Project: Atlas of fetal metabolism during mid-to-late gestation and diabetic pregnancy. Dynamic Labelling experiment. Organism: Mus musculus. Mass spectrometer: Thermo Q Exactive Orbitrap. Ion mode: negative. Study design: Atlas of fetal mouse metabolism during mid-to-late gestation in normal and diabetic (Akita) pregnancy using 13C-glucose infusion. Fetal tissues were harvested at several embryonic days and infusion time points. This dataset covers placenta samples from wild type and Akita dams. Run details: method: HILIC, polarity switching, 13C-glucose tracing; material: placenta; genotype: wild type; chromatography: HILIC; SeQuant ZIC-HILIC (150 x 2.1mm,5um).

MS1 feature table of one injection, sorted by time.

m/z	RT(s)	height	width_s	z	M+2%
217.0153	653	3.7e4	16	-	-
274.9754	653	2.9e4	16	-	-
230.9855	653	2.8e4	13	-	-
250.9566	653	2.7e4	13	-	-
189.0396	653	2.6e4	23	-	-
193.0343	653	2.1e4	13	-	-
103.0387	653	1.6e4	192	-	-
450.9468	653	1.5e4	16	-	-
123.0438	653	1.3e4	302	-	-
239.0587	653	1.2e4	33	-	-
206.9666	653	9.5e3	30	-	-
626.0500	656	2.2e5	17	-	-
131.0812	656	1.7e5	23	-	-
610.0880	656	1.5e5	17	-	-
301.5306	656	8.3e4	13	-	-
308.0566	656	7.7e4	152	-	-
354.0602	656	7.0e4	13	-	-
198.9354	656	2.0e4	67	-	-
773.1956	660	1.5e5	13	1	21
175.0235	660	1.4e5	13	-	-
366.0251	660	1.4e5	13	-	-
607.0780	660	1.1e5	17	-	-
648.0319	660	8.5e4	13	-	-
157.0129	660	6.9e4	13	-	-
795.1776	660	4.3e4	10	-	-
163.1115	660	1.3e4	37	-	-
380.9044	660	1.3e4	158	-	-
236.9016	660	1.1e4	23	-	-
345.0077	663	8.9e4	20	-	-
205.0342	663	7.9e4	13	-	-
307.9943	663	3.9e4	70	-	-
264.9513	663	3.3e4	47	-	-
187.1189	663	2.2e4	16	-	-
295.9656	663	1.8e4	44	-	-
235.9124	663	1.3e4	44	-	-
298.8763	663	1.0e4	27	-	-
360.9697	666	1.5e5	23	1	-
341.9977	666	7.4e4	20	-	-
260.8917	666	3.6e4	33	-	-
238.9095	666	3.2e4	30	-	-
366.9899	666	3.2e4	20	-	-
335.9011	666	3.2e4	202	-	-
134.8933	666	2.5e4	34	-	-
236.9207	666	2.5e4	67	-	-
398.9542	666	2.2e4	16	-	-
220.8988	666	2.0e4	44	-	-
363.9798	666	1.8e4	17	-	-
218.9096	666	1.6e4	63	-	-
246.0564	666	1.4e4	40	-	-
166.9562	666	1.3e4	70	-	-
329.8950	666	1.2e4	44	-	-
200.8990	666	1.0e4	47	-	-
158.9428	670	3.2e4	73	-	-
219.9389	670	2.2e4	242	-	-
347.9866	670	1.6e4	40	-	-
209.9332	670	1.4e4	24	-	-
286.9331	670	1.3e4	24	-	-
322.8838	670	1.1e4	43	-	-
304.0779	673	1.1e5	14	-	-
333.0784	673	3.1e4	13	-	-
360.8677	673	2.2e4	80	-	-
408.8897	673	1.2e4	53	-	-
154.9973	676	6.5e4	17	-	-
264.9077	676	2.2e4	63	-	-
260.9172	676	2.1e4	209	-	-
214.9383	676	1.4e4	67	-	-
96.9869	676	1.1e4	24	-	-
124.0060	680	1.6e5	34	-	-
220.9352	680	7.7e4	246	-	-
116.9816	680	2.4e4	24	-	-
143.9143	680	1.8e4	44	-	-
360.8866	680	1.8e4	64	-	-
376.8600	680	1.8e4	63	-	-
368.9981	680	1.2e4	17	-	-
491.9893	680	1.1e4	60	-	-
253.9054	680	8.6e3	17	-	-
153.0657	683	6.5e4	20	-	-
294.9030	683	2.7e4	70	-	-
258.9026	683	2.3e4	67	-	-
256.8949	683	1.9e4	161	-	-
615.0903	683	1.7e4	13	-	-
254.9063	683	1.6e4	40	-	-
438.8454	683	1.5e4	63	-	-
417.9743	683	1.4e4	54	-	-
103.0023	683	1.4e4	50	-	-
268.9238	683	1.3e4	57	-	-
220.8863	683	1.1e4	34	-	-
125.0958	683	1.1e4	34	-	-
100.0390	683	9.9e3	33	-	-
310.8769	686	2.4e4	67	-	-
420.8539	686	2.4e4	60	-	-
277.9239	686	1.9e4	67	-	-
325.1835	686	1.7e4	298	-	-
321.8946	686	1.2e4	44	-	-
460.8461	686	1.2e4	24	-	-
282.8993	686	1.1e4	34	-	-
386.0325	690	1.2e5	17	-	-
240.8699	690	7.8e4	20	-	-
265.1473	690	5.7e4	232	-	-
237.8703	690	5.3e4	20	-	-
